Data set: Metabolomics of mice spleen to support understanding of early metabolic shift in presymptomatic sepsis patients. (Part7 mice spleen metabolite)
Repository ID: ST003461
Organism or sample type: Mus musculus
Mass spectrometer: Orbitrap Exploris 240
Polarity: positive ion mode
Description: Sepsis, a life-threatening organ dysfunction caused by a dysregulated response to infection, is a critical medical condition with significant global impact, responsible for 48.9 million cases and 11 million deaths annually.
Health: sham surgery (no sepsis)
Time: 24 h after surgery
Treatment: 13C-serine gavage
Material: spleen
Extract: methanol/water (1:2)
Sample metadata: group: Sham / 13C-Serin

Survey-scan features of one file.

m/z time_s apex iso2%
292.169 321 1.4e6 -
501.267 321 1.2e6 -
311.124 321 1.0e6 -
373.256 321 9.9e5 -
363.753 321 9.7e5 -
293.113 321 9.0e5 -
130.086 321 8.2e5 -
235.658 321 7.7e5 -
389.252 321 6.8e5 -
385.256 321 5.8e5 -
388.734 321 5.7e5 -
535.949 321 5.3e5 -
388.985 321 5.2e5 -
389.203 321 5.1e5 -
391.182 321 4.7e5 -
285.690 321 4.2e5 -
391.237 321 4.2e5 -
350.220 321 4.1e5 -
713.619 321 4.1e5 -
455.587 321 3.3e5 -
383.206 321 3.3e5 -
434.730 321 3.3e5 -
417.198 321 3.3e5 -
403.253 321 3.1e5 -
446.016 321 3.1e5 -
147.076 321 3.0e5 -
341.182 321 3.0e5 -
312.192 321 2.9e5 -
534.278 322 2.4e6 20
316.127 322 2.3e6 -
279.134 322 2.0e6 -
572.324 322 1.3e6 -
294.689 322 1.3e6 -
373.281 322 1.1e6 -
594.686 322 1.0e6 -
391.711 322 9.3e5 -
429.745 322 7.1e5 -
371.750 322 6.6e5 -
429.495 322 5.9e5 -
470.309 322 5.3e5 -
